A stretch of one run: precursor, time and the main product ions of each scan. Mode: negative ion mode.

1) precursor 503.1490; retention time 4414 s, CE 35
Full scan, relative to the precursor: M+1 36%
171.200 14
186.856 7
245.048 7
251.035 100
298.974 5
323.218 8
339.181 4
359.320 13
362.942 4
375.381 6
383.469 18
389.193 17
415.398 3
439.285 7
442.483 11
443.486 17
445.807 25
457.348 11
458.954 7
467.787 4
471.300 29
484.449 51
485.440 25
486.503 7
487.681 38
488.360 35

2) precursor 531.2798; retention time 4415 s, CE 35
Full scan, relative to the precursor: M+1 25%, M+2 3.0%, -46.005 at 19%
235.176 2
249.234 93
253.083 14
485.026 100

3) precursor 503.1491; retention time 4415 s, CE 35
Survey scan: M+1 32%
175.112 13
227.091 10
245.264 8
251.103 60
252.239 35
328.297 5
336.113 14
369.009 7
371.288 15
380.031 4
386.282 7
395.217 6
405.116 12
414.243 8
417.184 11
436.277 100
441.290 18
446.273 5
454.281 7
455.005 13
458.130 30
459.748 64
460.479 6
462.848 7
468.479 19
484.047 31
485.437 74
487.359 7
489.170 40
490.265 21

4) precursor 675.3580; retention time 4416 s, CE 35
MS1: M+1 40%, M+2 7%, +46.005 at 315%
235.075 8
236.141 4
278.240 3
287.208 7
305.181 12
306.107 4
397.087 100
398.198 84
415.143 32
416.237 35

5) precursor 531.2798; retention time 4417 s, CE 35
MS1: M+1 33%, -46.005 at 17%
235.052 2
249.291 82
253.055 14
485.065 100

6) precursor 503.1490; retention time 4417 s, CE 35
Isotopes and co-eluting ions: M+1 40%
234.100 10
251.143 59
252.132 100
289.196 5
291.316 10
299.780 5
340.085 5
353.010 5
355.230 7
357.735 34
364.113 7
375.103 14
381.171 12
407.982 15
414.889 28
441.443 9
446.048 18
458.170 21
459.478 14
460.339 31
461.318 10
467.164 8
468.222 9
469.185 17
485.066 20
485.954 34

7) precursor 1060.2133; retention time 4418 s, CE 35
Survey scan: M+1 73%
809.180 100

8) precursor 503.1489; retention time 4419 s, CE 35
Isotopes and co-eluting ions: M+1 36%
161.060 4
175.069 12
193.031 6
199.100 7
217.120 8
231.111 6
242.862 16
251.167 100
252.094 61
263.897 8
267.123 5
274.964 6
279.328 7
298.215 5
355.091 14
357.409 4
398.140 10
432.289 15
436.133 26
436.737 8
441.478 7
442.960 6
446.436 4
449.685 6
455.098 4
458.289 11
460.359 32
461.155 4
468.297 19
471.303 7
483.884 4
485.162 23
486.154 19
488.467 10
489.358 30
490.161 6

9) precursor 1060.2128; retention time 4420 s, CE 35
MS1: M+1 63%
809.099 100

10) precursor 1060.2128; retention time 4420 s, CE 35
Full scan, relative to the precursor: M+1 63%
809.216 100
810.137 82

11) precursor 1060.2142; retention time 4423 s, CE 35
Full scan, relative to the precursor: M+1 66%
809.127 100

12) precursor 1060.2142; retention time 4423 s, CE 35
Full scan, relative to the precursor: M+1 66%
809.219 100
810.130 95

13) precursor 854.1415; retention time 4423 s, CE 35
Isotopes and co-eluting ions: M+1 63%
558.153 39
559.178 35
603.071 65
809.164 100
810.255 2

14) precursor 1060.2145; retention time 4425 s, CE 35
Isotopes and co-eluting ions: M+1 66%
809.146 77
810.168 100

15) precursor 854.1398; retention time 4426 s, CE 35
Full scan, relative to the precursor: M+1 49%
558.142 37
559.098 38
602.985 74
809.164 100
810.227 2

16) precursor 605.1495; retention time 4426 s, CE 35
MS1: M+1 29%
269.035 100
311.173 4
443.242 7
473.128 32
545.237 34
561.164 8
563.126 82

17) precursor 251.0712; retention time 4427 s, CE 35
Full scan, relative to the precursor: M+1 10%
149.073 1
206.181 1
207.161 6
208.047 5
209.088 2
222.076 4
223.077 8
224.259 1
251.074 100

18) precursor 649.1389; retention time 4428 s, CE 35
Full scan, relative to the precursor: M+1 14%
269.221 3
353.414 3
354.296 3
397.424 11
398.096 9
540.958 2
558.182 5
559.216 46
572.477 2
588.119 6
589.374 2
602.758 4
604.267 15
605.308 100
610.260 3

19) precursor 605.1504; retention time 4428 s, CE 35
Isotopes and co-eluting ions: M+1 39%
269.053 100
311.148 4
443.136 8
473.201 32
545.224 38
559.253 2
561.134 9
563.149 84

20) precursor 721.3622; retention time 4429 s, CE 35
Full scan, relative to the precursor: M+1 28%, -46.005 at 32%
343.354 7
397.222 19
415.322 3
468.853 3
469.454 8
479.232 4
483.406 7
484.395 6
493.289 3
641.204 3
675.041 100
675.767 3
677.065 5
684.618 2
702.898 2

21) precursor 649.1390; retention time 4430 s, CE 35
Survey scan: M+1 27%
279.234 2
397.192 11
398.069 4
559.052 44
589.419 5
603.231 9
604.055 11
605.281 100
611.096 2
627.091 4
630.341 2
631.307 7

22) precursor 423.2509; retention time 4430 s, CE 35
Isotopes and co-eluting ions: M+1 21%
255.254 100

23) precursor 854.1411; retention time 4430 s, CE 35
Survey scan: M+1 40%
558.215 45
559.277 29
602.985 84
809.168 100
810.074 7

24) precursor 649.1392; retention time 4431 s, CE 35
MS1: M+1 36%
397.069 6
398.000 6
559.111 37
589.336 2
603.884 8
605.129 100
606.279 2
630.819 3

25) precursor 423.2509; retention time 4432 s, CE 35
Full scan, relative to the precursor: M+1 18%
167.050 2
255.252 100

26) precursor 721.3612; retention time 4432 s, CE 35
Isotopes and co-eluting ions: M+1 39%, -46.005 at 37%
210.891 3
242.005 3
256.213 2
391.328 10
397.376 10
412.160 2
431.681 4
439.432 2
465.102 2
468.076 5
469.031 15
469.940 3
483.521 13
484.286 10
485.446 2
535.351 2
563.557 3
575.264 3
579.111 2
605.465 7
617.029 2
637.061 5
653.148 2
661.163 3
663.546 3
675.188 100
677.211 4
685.609 2
703.242 3

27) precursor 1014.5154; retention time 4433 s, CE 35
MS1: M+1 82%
306.161 100
565.079 8
581.196 7
635.223 4
670.289 2
680.007 6
683.631 13
708.200 4
725.763 11
730.121 2
762.070 3
808.024 4
829.731 3
885.441 4
930.567 12
952.299 45
954.774 3
996.230 34

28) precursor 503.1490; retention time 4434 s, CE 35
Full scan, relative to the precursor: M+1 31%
160.967 7
232.951 3
242.255 3
251.003 100
253.209 8
270.843 4
298.955 8
329.056 8
353.210 10
365.381 4
371.215 6
383.319 3
387.175 3
397.253 3
407.283 4
411.238 6
416.495 3
428.970 3
439.315 6
441.541 3
443.123 26
446.367 8
456.653 17
457.379 33
458.932 11
459.985 3
464.415 4
467.517 24
468.144 4
471.216 3
473.284 9
475.582 4
481.196 17
485.063 24
488.007 18
489.133 6

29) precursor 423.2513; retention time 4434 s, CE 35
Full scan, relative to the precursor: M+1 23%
255.240 100

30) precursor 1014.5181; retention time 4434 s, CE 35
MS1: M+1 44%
288.155 7
306.109 100
469.343 3
662.129 4
731.618 7
790.037 4
799.318 4
818.390 6
840.321 7
862.650 3
870.573 11
878.545 4
880.244 4
893.823 9
914.178 5
927.451 24
934.524 3
952.349 15
970.037 12
996.254 29
997.234 7

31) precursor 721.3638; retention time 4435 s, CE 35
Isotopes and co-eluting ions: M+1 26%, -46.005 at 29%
375.103 3
378.966 3
391.149 5
397.208 6
426.941 5
433.482 3
441.229 3
465.216 3
468.522 4
469.242 11
470.206 8
472.399 3
479.376 2
483.226 9
484.278 24
535.536 5
536.966 7
560.473 3
564.314 6
604.996 4
608.658 3
630.607 2
658.564 4
675.112 100
675.849 4
676.938 10
702.103 4
703.261 9

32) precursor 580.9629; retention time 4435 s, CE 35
169.129 13
219.169 19
251.231 14
253.136 29
269.021 60
281.023 100
282.267 13
298.927 8
318.076 12
319.010 43
331.093 40
346.311 7
381.004 81
394.909 12
407.196 11
418.922 6
431.068 25
460.358 10
472.062 10
475.133 10
489.490 35
493.600 36
507.254 53
513.174 9
520.308 9
521.701 21
534.426 14
535.219 30
536.800 70
537.415 17
544.332 24
545.042 9
550.977 16
562.193 12
563.180 33
564.340 16

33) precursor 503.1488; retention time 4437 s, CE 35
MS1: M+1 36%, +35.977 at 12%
175.142 7
211.113 5
213.154 5
224.135 8
225.259 12
251.171 100
280.099 6
299.144 39
321.026 5
323.068 6
331.296 4
340.940 14
355.291 8
361.426 23
399.004 5
401.124 2
411.295 40
418.684 16
424.670 8
443.152 44
457.314 5
458.183 5
459.558 23
461.115 38
468.503 7
473.143 4
478.068 5
484.197 5
485.383 63
488.208 29
489.271 5

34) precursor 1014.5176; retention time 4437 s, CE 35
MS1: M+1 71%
306.135 100
583.274 6
670.384 9
684.489 8
698.532 3
735.195 2
808.388 7
861.012 4
867.820 6
870.200 3
924.397 8
927.525 7
939.576 7
952.258 24
954.564 4
958.169 3
968.312 4
970.374 4
996.203 16
996.943 2

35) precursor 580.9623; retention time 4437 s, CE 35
168.867 10
230.965 19
247.157 9
259.973 10
269.080 12
281.062 97
319.146 20
323.235 11
330.977 100
381.082 65
408.934 11
415.065 12
425.330 7
429.288 7
430.993 12
476.494 11
480.148 7
483.412 15
487.329 8
489.497 57
492.115 7
493.541 7
505.058 6
507.305 83
518.324 8
520.136 62
521.467 17
523.676 10
528.138 12
533.362 14
535.186 22
536.394 29
537.237 74
545.265 9
562.461 18
563.205 15

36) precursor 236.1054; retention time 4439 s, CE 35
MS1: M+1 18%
192.099 100
208.141 2
218.031 80

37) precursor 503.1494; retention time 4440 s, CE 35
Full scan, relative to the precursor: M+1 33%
165.139 8
192.853 6
240.199 11
241.999 9
251.142 69
285.316 16
289.341 5
295.202 17
299.091 28
300.966 8
319.254 7
323.057 62
341.216 18
356.335 17
357.387 5
363.137 7
371.391 26
375.307 6
397.314 11
409.401 27
411.062 38
413.437 5
422.985 6
429.510 6
441.502 11
443.662 15
445.190 32
456.452 20
457.260 60
459.380 38
467.049 8
468.259 4
473.376 10
475.443 17
485.300 45
488.165 100

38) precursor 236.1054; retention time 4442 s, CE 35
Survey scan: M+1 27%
192.096 100
218.225 90

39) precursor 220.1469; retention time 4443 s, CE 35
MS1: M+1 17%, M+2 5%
205.129 100

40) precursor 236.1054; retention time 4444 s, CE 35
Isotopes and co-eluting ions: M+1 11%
192.162 100
218.023 94

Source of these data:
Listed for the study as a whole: Petroselinum crispum, blank sample
Instrument: LTQ-FT (Thermo Fisher Scientific)
Run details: tissue: shoot; cultivar: Paramount; organism: Petroselinum crispum; treatment: greenhouse grown
Project: LC-MS analysis of parsley
Accession: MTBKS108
